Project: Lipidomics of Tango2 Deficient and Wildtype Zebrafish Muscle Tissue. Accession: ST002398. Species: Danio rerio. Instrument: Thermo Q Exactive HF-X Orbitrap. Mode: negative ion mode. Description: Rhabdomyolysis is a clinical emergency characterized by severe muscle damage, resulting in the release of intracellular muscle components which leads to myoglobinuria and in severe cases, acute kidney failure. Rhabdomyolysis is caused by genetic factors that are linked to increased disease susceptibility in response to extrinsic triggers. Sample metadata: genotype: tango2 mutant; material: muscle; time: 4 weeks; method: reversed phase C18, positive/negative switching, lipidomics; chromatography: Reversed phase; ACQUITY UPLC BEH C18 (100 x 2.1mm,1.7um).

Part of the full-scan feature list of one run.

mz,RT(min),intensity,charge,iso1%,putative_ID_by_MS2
750.5477,11.04,2.2e6,-,-,
733.5605,11.04,1.9e6,1,30,
762.5465,11.04,1.5e6,1,52,
810.5309,11.04,1.4e6,1,65,
818.5954,11.06,1.9e7,1,46,
758.5729,11.06,8.8e6,1,43,C42H82NO8P [M-H]-
1137.7672,11.06,1.4e6,1,54,
788.5856,11.06,1.2e6,-,-,
863.5410,11.06,9.3e5,-,-,
728.5629,11.06,8.3e5,-,-,
1089.7440,11.09,9.8e5,1,66,
776.5619,11.13,1.7e7,1,50,
932.6411,11.13,1.2e6,1,63,
844.5711,11.15,1.7e6,-,-,
681.5341,11.15,9.8e5,1,42,
764.5863,11.15,8.7e5,-,-,
904.6216,11.15,8.1e5,-,-,
792.5574,11.17,8.1e7,1,49,PE 40:5; C45H80NO8P [M-H]-
836.5466,11.17,3.6e6,-,-,
860.5454,11.17,3.0e6,1,65,
790.6002,11.17,2.8e6,1,58,
906.6265,11.17,2.5e6,1,70,
979.4927,11.17,1.6e6,1,62,
730.5793,11.17,1.6e6,1,48,C41H81NO7P-
850.5176,11.17,1.6e6,1,47,
1586.1181,11.17,1.5e6,1,79,
892.4832,11.17,1.0e6,1,51,
877.5367,11.17,1.0e6,-,-,
798.5676,11.17,9.4e5,1,63,
768.5575,11.20,8.0e6,1,46,
844.6118,11.20,1.5e6,1,57,
882.6238,11.20,1.0e6,1,51,
784.5895,11.20,7.9e5,1,31,
788.6288,11.20,7.6e5,-,-,
878.6051,11.22,1.5e6,1,61,
633.6212,11.24,3.1e6,1,50,
780.5575,11.24,1.9e6,1,46,
750.5473,11.27,8.1e6,1,51,
730.5420,11.27,2.3e6,1,51,PE 35:1; C40H78NO8P [M-H]-
888.6266,11.27,1.9e6,1,42,
837.5508,11.29,1.7e6,-,-,
700.5312,11.31,3.4e6,1,46,
663.6323,11.31,1.9e6,1,39,
1151.7839,11.36,1.2e6,1,64,
818.5731,11.38,5.1e6,1,50,
858.6259,11.38,3.5e6,1,56,C46H88NO8P [M+HCOO]-
794.5735,11.38,3.5e6,1,46,
798.6057,11.38,1.5e6,1,63,
806.5949,11.40,2.1e7,1,51,
746.5732,11.40,1.2e7,1,43,
849.6002,11.40,3.1e6,1,51,
1019.5443,11.40,1.2e6,1,58,
1594.2048,11.40,1.2e6,1,82,
866.6317,11.40,1.0e6,1,57,
756.5575,11.40,8.9e5,1,48,
782.5735,11.40,8.3e5,1,44,
832.6105,11.43,8.2e7,1,49,
772.5888,11.43,3.7e7,1,47,C43H84NO8P [M-H]-
822.5810,11.43,4.0e6,1,84,
829.6476,11.43,4.0e6,1,52,SM 40:2;O2; C45H89N2O6P [M+HCOO]-
769.6258,11.43,3.5e6,1,43,
1620.2183,11.43,2.2e6,1,93,
900.5981,11.43,2.1e6,1,64,
726.5470,11.43,1.4e6,1,50,
884.6268,11.43,1.1e6,-,-,
946.5871,11.43,9.7e5,1,55,
802.6439,11.45,9.1e5,-,-,
647.6377,11.45,8.5e5,1,53,
218.8919,11.45,8.0e5,-,-,
802.5787,11.45,7.7e5,-,-,
1036.7043,11.47,2.9e6,1,71,
838.6021,11.47,7.6e5,-,-,
812.5839,11.49,1.7e7,1,52,
803.6309,11.49,3.7e6,1,42,SM 38:1;O2; C43H87N2O6P [M+HCOO]-
884.6429,11.49,1.1e6,-,-,
677.6465,11.49,7.7e5,1,53,
776.5626,11.52,1.5e7,1,47,C45H80NO7P [M-H]-
743.6095,11.52,3.5e6,1,53,
855.6624,11.52,1.8e6,1,68,SM 42:3;O2; C47H91N2O6P [M+HCOO]-
795.6406,11.52,1.7e6,1,50,
564.5376,11.52,9.5e5,-,-,
892.6200,11.52,9.3e5,-,-,
610.5428,11.52,8.7e5,-,-,
1062.7208,11.58,3.2e7,1,75,
1002.6991,11.58,7.8e6,1,66,
747.3873,11.58,3.3e6,1,49,
1052.6915,11.58,2.6e6,1,75,
770.5736,11.58,1.6e6,1,60,
1079.7118,11.58,1.5e6,1,89,
751.3837,11.58,1.2e6,1,42,
1130.7100,11.58,1.0e6,1,110,
733.7094,11.58,8.9e5,1,44,
795.5771,11.58,8.6e5,-,-,
862.5914,11.58,8.0e5,-,-,
744.5576,11.61,2.7e7,1,46,
718.5414,11.61,1.5e6,1,47,C39H77NO8P-
695.5483,11.61,1.4e6,1,53,
812.5461,11.61,1.4e6,1,49,
796.5711,11.61,1.0e6,-,-,
802.5170,11.61,8.0e5,1,36,
